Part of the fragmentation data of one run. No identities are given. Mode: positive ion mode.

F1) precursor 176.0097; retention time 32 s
76.9977	4
77.9877	4
86.0030	27
86.9908	8
90.9235	3
91.0225	5
94.9866	5
95.0097	100
96.0083	16
96.9992	4
99.0079	3
102.9517	4
104.0149	54
104.9442	3
106.9651	4
107.0039	6
109.9840	7
116.0059	26
116.9940	4
118.0062	5
125.0099	3
137.0022	4

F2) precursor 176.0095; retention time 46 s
76.9995	10
77.9878	12
79.0202	3
86.0051	26
95.0098	100
96.0014	9
100.9814	3
104.0146	22
107.0018	10
107.9814	5
108.0149	4
109.9834	3
116.0058	29
116.9952	2
118.9484	2
125.0108	9
146.0048	3
157.0164	4

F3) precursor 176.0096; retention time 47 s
71.9978	3
77.0040	5
77.9886	10
86.0032	22
86.9912	3
87.0020	4
87.9934	3
95.0091	100
95.9967	5
98.9863	4
99.0060	3
102.9542	3
104.0132	26
105.0130	3
116.0056	11
125.0140	3
129.0083	3
137.0017	5
146.0065	6

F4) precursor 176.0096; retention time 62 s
85.9827	4
86.0035	49
86.9951	6
95.0094	100
95.9961	6
99.0063	4
103.9950	5
104.0149	34
107.0008	9
113.0215	6
116.0078	18
137.0011	4
138.9773	5
146.0061	6

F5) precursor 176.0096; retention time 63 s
77.0021	8
79.9844	2
86.0056	37
86.9924	16
87.9919	5
94.8825	5
95.0093	100
95.9990	6
104.0131	31
107.0016	14
109.9959	8
116.0051	36
123.0158	5
125.0100	12
146.0064	5

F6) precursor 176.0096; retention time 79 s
75.9017	12
76.9975	9
77.9884	9
86.0027	49
86.0533	12
86.9937	11
87.9299	9
95.0086	100
96.0079	10
103.9939	10
104.0132	48
106.9993	16
107.0753	4
109.9867	17
113.0098	5
116.0044	35
125.0131	7
138.0040	9
146.0043	4

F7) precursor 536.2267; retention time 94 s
84.0459	4
122.0582	100
123.0617	10
134.0597	5
146.0671	3
148.0773	3
150.0561	4
160.0778	4
185.0664	7
187.0853	29
188.0703	23
189.0747	3
205.0959	11
233.0912	14
336.1324	33
337.1359	11
354.1395	6
372.1527	22
500.2047	8
518.2092	7
519.2062	3
536.2263	9

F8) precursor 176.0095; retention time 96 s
76.9986	15
77.9880	6
86.0036	100
86.9798	8
95.0089	93
96.0054	11
97.9958	17
100.9830	6
104.0142	58
107.0034	5
107.1378	7
109.8804	2
116.0054	24
125.0108	4
156.9817	6

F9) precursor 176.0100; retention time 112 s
86.0046	36
87.0018	6
95.0088	100
95.0916	5
96.0010	5
104.0146	7
116.0078	41
125.0113	10
136.9595	4
146.0075	6

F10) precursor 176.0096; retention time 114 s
76.9965	13
77.9879	20
78.9860	9
85.9575	8
86.0047	58
86.9937	12
88.9976	7
95.0101	100
95.9988	9
104.0134	34
107.0039	8
109.9891	5
116.0037	25
125.0110	12

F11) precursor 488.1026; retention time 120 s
84.0447	33
130.0492	100
131.0544	14
285.0229	28
297.0238	44
298.0240	14
309.0280	20
310.0165	17
311.0332	47
312.0417	13
321.0191	31
322.0296	20
323.0430	81
324.0544	14
339.0339	14
341.0457	59
357.0479	15
365.0511	33
411.0578	14
428.0798	15
452.0866	42
470.0948	40

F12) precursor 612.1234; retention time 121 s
84.0443	26
130.0499	100
131.0524	5
297.0196	11
307.0598	7
310.0261	7
311.0384	26
321.0206	15
322.0296	8
323.0368	56
324.0406	11
325.0501	12
339.0326	12
341.0461	32
347.0377	10
353.0663	6
365.0501	12
428.0784	12
452.0819	32
454.0896	7
470.0911	52
471.0939	8

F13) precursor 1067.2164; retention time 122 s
84.0438	7
130.0495	100
307.0575	6
311.0421	10
321.0104	6
322.0315	6
323.0364	29
325.0558	16
339.0341	6
341.0486	31
342.0389	7
343.0453	6
365.0451	11
410.0685	6
428.0783	10
446.0877	6
452.0822	41
453.0818	7
454.0955	6
470.0937	43
471.0934	15
488.0961	15

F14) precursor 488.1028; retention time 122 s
84.0440	46
103.0396	32
104.0430	30
130.0491	100
285.0201	13
297.0235	33
299.0066	15
311.0368	39
313.0236	15
313.0481	21
321.0284	18
322.0289	15
323.0085	32
323.0367	97
324.0369	33
341.0488	46
348.0430	15
364.0607	13
365.0462	25
428.0825	34
429.0939	14
452.0766	17

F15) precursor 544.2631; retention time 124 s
83.0505	8
87.0420	13
89.0613	27
99.0448	9
103.0390	100
119.0673	8
129.0530	13
133.0836	12
138.9978	8
147.0653	17
168.1523	7
209.1008	12
271.1054	9
288.0650	11
319.1336	19
390.1907	10
450.1477	9
451.2228	8
482.2288	12
527.2391	39
528.2407	9
544.2609	12

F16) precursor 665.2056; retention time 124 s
84.0446	15
97.0613	6
115.0758	17
130.0500	100
269.0242	5
285.0163	6
292.0739	5
297.0136	9
307.0573	8
311.0401	17
321.0190	8
323.0346	35
324.0397	5
339.0326	6
341.0439	28
342.0464	8
347.0365	7
365.0455	13
452.0787	30
470.0892	37
471.0936	10
488.1003	6

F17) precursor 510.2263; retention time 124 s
159.0866	1
349.1677	1
393.1523	2
393.2084	20
394.2128	6
451.2143	67
452.2183	19
453.2245	2
510.2226	100

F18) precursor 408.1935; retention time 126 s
79.0535	3
94.0434	3
94.0658	6
104.0518	3
107.0496	7
116.0517	3
120.0785	2
122.0320	5
122.0606	52
123.0672	4
134.0591	14
136.0759	4
137.0630	3
147.0549	2
196.0834	2
223.0824	5
226.0848	8
240.0871	6
243.1131	8
252.9951	2
255.1146	100
256.1181	8

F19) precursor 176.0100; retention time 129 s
76.9993	22
79.0104	5
79.0212	6
86.0039	74
86.9980	11
87.0924	6
95.0081	100
95.9950	14
97.0016	6
104.0138	31
105.0057	6
116.0060	40
125.0101	15
146.0096	6

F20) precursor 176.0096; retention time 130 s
70.9811	10
76.9970	37
86.0040	53
86.9942	9
88.0022	7
89.8959	8
95.0069	100
97.9777	14
99.0090	10
102.9522	8
104.0124	35
107.0001	16
107.9908	16
108.0110	10
109.9858	7
116.0057	46
117.0017	7
118.9946	7
125.0099	18
126.0086	14
137.0011	14
146.0076	18

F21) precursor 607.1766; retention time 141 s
253.0549	2
283.0609	5
284.0630	6
299.0899	100
300.0945	10
313.0703	21
314.0703	6

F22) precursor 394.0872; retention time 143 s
97.0293	21
98.9750	10
110.9750	11
117.0659	8
128.9886	7
140.9849	8
158.9963	16
170.9959	9
183.0730	8
196.0373	28
201.0017	12
226.0367	12
239.0300	9
241.0504	8
260.1586	9
271.0616	13
284.0649	19
298.0630	7
299.0902	100
300.0951	8
316.0741	7
325.0819	14

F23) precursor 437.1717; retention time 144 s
70.0527	3
70.0657	19
116.0681	13
225.0543	5
253.0453	19
262.0865	3
276.0634	3
277.0879	26
278.0909	9
279.0981	4
281.0799	6
295.1002	3
305.0847	8
306.1182	3
307.0799	3
322.1022	5
323.0925	8
332.1249	4
350.7009	3
375.1853	5
376.1753	3
437.1694	100

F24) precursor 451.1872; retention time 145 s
84.0814	6
93.0332	6
95.0518	6
97.0341	6
130.0865	21
172.0869	5
191.0665	4
251.0769	6
253.0502	27
273.1128	4
277.0905	18
278.0929	6
292.1310	5
293.0981	4
295.0956	14
305.0847	15
306.1065	11
322.0978	7
323.0950	13
406.1713	4
433.1850	4
451.1834	100

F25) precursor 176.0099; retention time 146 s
77.0000	22
86.0045	36
86.9925	12
95.0091	100
96.0037	22
97.9966	3
98.9906	4
103.9914	5
104.0125	29
106.9968	3
107.9912	4
108.9940	4
116.0048	33
125.0085	8
137.0007	4
146.0031	3

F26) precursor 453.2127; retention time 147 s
83.0494	17
117.0690	6
121.0290	7
125.0973	34
133.0682	8
139.0386	100
140.0433	9
167.0661	5
177.0909	11
188.0856	5
191.0699	12
205.0874	15
207.1047	6
219.1045	7
233.0833	11
234.0921	6
247.0968	14
265.1048	6
275.0918	19
293.1020	54
294.1068	10
321.1080	5

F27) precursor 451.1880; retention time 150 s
84.0813	12
130.0860	12
146.0218	2
251.0689	2
253.0493	13
254.0612	2
261.0914	2
263.0649	2
264.0774	2
277.0850	16
278.0893	3
279.1019	4
281.0787	3
295.0956	4
305.0825	4
306.0845	2
306.1116	3
322.1076	5
323.0953	8
324.0956	2
389.1868	4
451.1875	100

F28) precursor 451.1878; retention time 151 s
84.0807	17
130.0861	16
251.0705	2
252.0671	3
253.0479	20
254.0541	2
263.0694	2
277.0858	17
278.0890	5
279.0637	2
279.1001	2
280.1013	1
281.0805	3
282.0795	2
295.0998	5
305.0804	7
306.1122	3
322.1076	5
323.0928	8
324.0940	2
389.1866	4
451.1871	100

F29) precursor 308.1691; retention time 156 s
83.0481	39
87.0437	38
101.0570	45
102.0586	48
122.0607	42
136.0749	97
162.0871	42
164.9847	35
170.9533	33
188.9722	77
192.1444	52
196.0557	41
239.0707	21
290.2064	100

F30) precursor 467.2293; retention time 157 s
83.0491	38
84.0821	12
121.0294	9
125.0934	31
131.0867	9
139.0382	100
140.0413	10
145.0610	15
151.0772	18
154.0615	11
167.0702	15
205.0827	20
206.0876	10
219.0706	11
233.0831	14
235.0924	9
251.0942	8
265.1100	14
275.0973	35
293.1059	55
333.1284	8
435.2026	17

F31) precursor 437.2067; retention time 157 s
71.0499	7
84.0796	31
146.0248	25
174.0579	8
186.0874	7
238.0638	7
252.0614	9
254.0667	7
261.0790	11
276.0984	12
277.1083	10
304.1018	23
305.1230	7
319.2965	7
322.1067	100
330.1413	8
370.1576	9
387.1729	44
388.1983	7
405.1871	12
420.1889	18
437.2048	81

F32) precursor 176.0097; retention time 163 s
76.9282	6
76.9993	12
77.9873	4
86.0032	50
86.9898	4
93.0367	6
95.0091	100
95.9971	12
96.9947	4
97.9982	6
99.0015	13
104.0149	47
107.0022	7
108.9839	4
116.0048	44
116.1573	5
118.9484	4
118.9924	7
125.0124	14
136.9561	4
136.9992	4
146.0051	14

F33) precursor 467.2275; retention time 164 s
83.0484	27
84.0570	13
117.0689	14
122.0939	13
123.0830	13
125.0945	16
126.0344	12
126.0988	17
139.0385	100
159.0460	16
163.0796	15
174.0671	14
184.8758	12
191.0702	21
206.0903	17
219.0643	22
247.0594	14
247.0975	18
251.0879	13
269.0878	17
275.0916	23
293.1005	43

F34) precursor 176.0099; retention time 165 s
76.9996	15
78.9934	5
86.0042	46
86.9923	7
87.9840	2
87.9991	4
94.9728	3
95.0098	100
95.9992	3
97.9970	5
104.0130	29
107.0012	11
107.9945	6
108.9937	6
116.0055	34
116.1242	3
117.8758	3
118.0002	4
125.0119	17
138.9741	3
146.0062	3

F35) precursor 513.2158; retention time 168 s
83.0492	3
125.0960	5
139.0383	17
175.0741	6
191.0690	6
193.0869	3
205.0842	10
206.0886	2
219.0632	3
233.0782	3
235.0957	3
247.0977	5
251.0889	2
275.0906	4
285.1120	3
293.1002	5
313.1069	6
315.1221	13
417.1917	8
435.2011	100
436.2035	17

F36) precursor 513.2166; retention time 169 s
83.0499	6
125.0967	3
139.0386	25
167.0686	3
175.0759	6
191.0670	8
193.0873	3
201.0866	2
205.0850	20
233.0779	5
235.0959	4
247.0980	5
275.0914	6
285.1096	4
293.1021	6
313.1052	4
315.1210	15
417.1913	9
418.1990	3
435.1436	5
435.2009	100
436.2055	16

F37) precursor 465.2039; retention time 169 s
84.0805	11
130.0845	7
131.0911	1
263.0734	2
277.0841	5
288.0891	1
289.0487	1
291.0962	2
304.0968	5
305.0807	6
306.1059	4
319.0938	1
322.1075	4
337.1054	6
360.1408	2
362.1738	3
372.1575	5
389.1862	17
390.1902	4
433.1745	7
434.1761	2
465.2028	100

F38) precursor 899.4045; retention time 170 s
84.0837	20
130.0775	16
139.0392	16
215.0666	15
219.0948	11
262.0883	10
270.9296	10
286.0688	12
313.1238	10
327.9886	11
338.1093	10
374.3612	16
389.1581	20
433.1752	28
434.1958	12
465.1964	100
466.2060	22
468.2195	13
469.2028	13
536.4187	39
537.4294	22
615.1813	12

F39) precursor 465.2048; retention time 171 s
84.0790	7
146.0260	5
147.0844	5
151.0763	4
157.0574	4
177.0525	12
191.1691	5
238.0785	5
265.0817	5
287.0646	5
291.0887	5
306.1065	9
319.1078	5
329.1097	9
337.1105	4
343.1314	7
345.1580	5
363.1473	5
371.1310	20
389.1788	14
390.2010	8
465.2021	100

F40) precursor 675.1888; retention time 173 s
177.0547	4
251.1055	4
265.0483	12
266.0522	3
279.1005	18
280.1039	3
307.0959	100
308.1008	32
309.1069	5
358.0847	4
375.0790	2
551.1329	2
675.1857	28

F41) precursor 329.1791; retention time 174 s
79.0216	100
91.0594	22
105.0705	36
107.0832	28
117.0695	15
119.0889	12
131.0878	28
133.0991	11
135.1209	9
138.0625	10
145.1016	28
159.1164	17
161.1348	14
163.0730	19
187.1476	58
189.1622	9
203.1431	13
205.1561	16
215.1433	10
233.1554	68
251.1625	83
252.1651	15

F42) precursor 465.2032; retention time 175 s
84.0809	22
130.0856	10
263.0688	3
264.0687	2
277.0868	9
278.0912	5
295.0618	3
304.0959	3
305.0856	10
306.1091	4
307.1014	4
319.0963	3
322.1068	4
337.1059	5
362.1714	2
372.1616	5
373.1595	2
387.1729	3
389.1862	19
390.1933	7
433.1775	8
465.2018	100

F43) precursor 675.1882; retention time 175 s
122.0633	10
128.1059	16
156.1002	20
197.0882	11
217.0848	11
219.1028	14
231.1034	16
265.0401	20
277.1006	9
279.1008	16
307.0924	100
308.1042	44
309.1025	22
348.0408	12
349.0379	19
371.0570	10
419.1252	9
419.2046	63
420.2116	16
451.2650	11
555.1898	10
675.1853	25

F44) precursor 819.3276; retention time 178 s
139.0390	39
154.0629	12
183.0786	13
191.0691	17
199.0759	23
203.1027	12
221.0842	14
231.1018	59
259.0963	85
260.0985	10
271.1302	8
291.0643	12
299.1278	56
309.0731	32
317.1360	13
369.0975	100
370.1026	9
383.1837	12
401.1226	8
401.2495	11
419.2073	100
420.2098	13

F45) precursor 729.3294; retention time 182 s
151.0386	17
159.0797	4
195.0783	7
235.1094	3
237.1256	5
239.0669	10
240.0735	3
251.0664	5
259.0956	3
263.1038	15
264.0771	2
264.1056	4
265.1230	13
275.1045	8
276.1079	4
281.0828	3
281.1183	34
282.1207	6
293.1175	45
294.1199	8
311.1268	100
312.1301	21

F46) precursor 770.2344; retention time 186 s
189.0901	5
217.0847	47
218.0912	6
245.0798	30
283.0906	5
285.0935	5
301.1060	100
302.1086	13
307.0923	6
320.0821	6
329.0840	59
331.0852	18
345.0651	6
363.0762	7
470.1291	33
471.1416	6
569.1825	6
595.1582	7
613.1688	5
639.1561	39
640.1579	16
657.1580	10

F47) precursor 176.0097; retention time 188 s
76.9983	9
85.9737	3
86.0034	38
86.9916	5
87.9981	3
95.0090	100
96.0051	6
97.0053	3
97.9923	4
100.9376	3
104.0128	23
106.9960	3
116.0038	14
118.9441	4
120.0003	2
125.0105	7
126.0066	2
134.9765	4
146.0070	7

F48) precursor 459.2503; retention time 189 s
75.0254	3
124.0752	3
134.0985	6
136.1109	13
138.0915	5
146.0612	15
162.0909	8
163.0751	3
168.0922	3
174.1240	3
178.0842	4
178.1266	5
180.1015	11
192.1366	12
198.1133	5
252.1579	7
284.1819	5
344.2050	3
357.2049	4
403.2288	3
441.2437	14
459.2483	100

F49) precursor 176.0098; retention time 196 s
69.9563	6
76.9976	19
77.9898	4
86.0030	61
86.9910	16
95.0098	100
104.0143	19
105.0130	5
116.0056	47
117.0037	12
125.0100	8
138.0003	4
138.9751	3
146.0045	3

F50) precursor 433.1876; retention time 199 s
85.0610	11
99.0408	13
107.0857	6
127.0420	7
128.0616	11
129.0672	9
139.0372	10
157.0632	14
158.0722	7
161.0593	7
171.1047	7
175.0788	10
185.0574	22
186.0631	5
201.0877	7
217.0818	11
227.0791	7
245.0804	16
263.0900	100
264.0883	9
315.1253	6
433.1896	16

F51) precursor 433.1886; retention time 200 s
82.0421	8
85.0664	17
97.1005	9
99.0452	18
109.0631	9
121.0326	15
125.0957	9
126.1059	9
127.0406	9
132.0518	14
140.0436	10
157.0652	30
161.0932	12
168.8994	9
174.0671	16
189.0916	17
199.0571	8
217.0921	9
218.0632	10
226.0678	9
263.0877	100
415.2140	8

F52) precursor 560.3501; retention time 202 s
169.0862	5
173.0827	6
183.1022	7
197.1178	5
198.1218	4
253.1798	21
254.1836	19
271.1904	4
281.1635	5
290.1656	17
297.1376	7
299.1697	83
299.6709	19
300.1725	7
308.1737	20
308.6794	7
309.1320	6
327.1476	12
345.1568	8
425.2571	100
425.7586	45
426.2599	10

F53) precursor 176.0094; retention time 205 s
72.9850	5
76.9986	8
77.9885	5
86.0034	42
86.9929	3
87.9974	4
95.0096	100
95.0926	3
96.0001	10
102.9530	5
104.0145	50
106.9967	4
115.9272	2
116.0058	30
118.9901	5
125.0107	9
135.0821	5
146.0068	4

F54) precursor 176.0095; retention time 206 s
76.9978	5
86.0035	48
86.9949	20
87.9988	4
95.0083	100
95.0984	3
97.9976	6
104.0149	34
107.0018	4
107.9900	6
116.0060	33
116.9996	4
117.9808	6
125.0115	21
138.9952	4
139.9237	3

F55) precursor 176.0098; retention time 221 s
76.9976	5
77.9904	5
86.0041	45
88.0031	4
94.9605	4
94.9810	5
95.0098	100
95.0529	2
95.0797	5
95.9984	9
99.9919	3
104.0145	24
108.9141	4
109.9903	3
116.0047	55
117.0020	3
117.9995	3
118.9930	4
125.0116	18
146.0058	3

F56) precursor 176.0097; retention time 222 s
76.9995	9
86.0056	29
86.9927	9
87.9951	4
95.0091	100
96.0044	8
102.0799	2
103.9586	5
104.0136	21
104.0864	2
116.0060	27
118.9573	6
125.0095	16
146.0059	3

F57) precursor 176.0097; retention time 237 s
73.8990	9
86.0072	38
86.9922	29
87.9967	5
95.0107	100
96.0073	18
96.8611	3
96.9957	7
97.9877	6
104.0136	62
116.0043	22
116.9948	5
125.0124	30

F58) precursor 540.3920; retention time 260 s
81.0686	4
95.0845	7
107.0876	5
119.0874	4
143.0861	4
145.1038	5
169.0914	6
171.1227	4
181.1009	4
183.1056	6
233.1564	4
251.1630	4
253.1834	4
441.3356	15
451.3199	6
459.3449	5
464.1175	4
469.3321	29
470.3361	9
487.3444	100
488.3530	21
505.3579	4

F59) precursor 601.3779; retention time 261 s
79.0221	6
109.1019	8
121.1049	6
125.0626	5
151.0756	6
157.0615	5
173.0692	5
197.0932	7
229.0883	5
253.1826	5
339.1958	8
417.2691	5
425.3489	5
441.3318	11
451.3258	6
460.3459	5
469.3358	32
470.3416	6
487.2774	5
487.3455	100
488.3550	18
505.3609	8

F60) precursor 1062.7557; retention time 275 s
93.0700	3
107.0841	3
119.0843	3
133.1001	4
137.0593	5
141.0532	4
151.0748	5
165.0888	6
169.0859	12
179.1043	4
183.1010	18
189.1630	4
197.1171	17
198.1186	4
211.1291	4
235.1696	20
236.1730	5
253.1795	100
254.1802	11
271.1889	18
505.3525	28
506.3568	7

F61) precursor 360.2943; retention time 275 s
71.0870	10
79.0211	100
79.0553	9
85.0822	6
111.0825	6
111.1166	10
114.0969	8
135.1201	8
149.1325	10
151.0764	4
156.1355	9
163.1502	5
184.2130	7
195.1763	5
240.2797	7
247.2407	13
265.2512	38
282.2801	24
283.2825	9
302.9930	7
318.8940	6

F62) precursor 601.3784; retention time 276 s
87.0484	4
93.0708	5
109.1094	4
119.0873	9
123.0423	5
133.1005	7
137.0598	4
147.1147	5
169.0855	11
183.1015	31
193.1233	4
197.1160	25
211.1288	4
235.1727	10
253.1792	100
254.1824	6
271.1897	5
377.0704	5
465.1917	4
505.3372	5
522.5971	6
523.6006	7

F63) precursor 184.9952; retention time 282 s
78.0166	15
92.9473	21
108.9260	7
108.9786	9
116.9723	10
123.9135	13
124.9198	8
124.9888	16
137.9254	18
139.0883	11
145.9904	10
149.9184	10
151.9509	14
152.9294	10
153.9588	100
154.9311	7
154.9937	30
155.8247	5
155.9531	9
164.9297	7
166.9419	9
178.9825	11

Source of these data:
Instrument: Maxis II HD Bruker q-TOF
This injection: run type: standard; material: 3-(7-methyloctyl)-3,6-dihydro-1H-furo[3,4-c]furan-4-one
Project: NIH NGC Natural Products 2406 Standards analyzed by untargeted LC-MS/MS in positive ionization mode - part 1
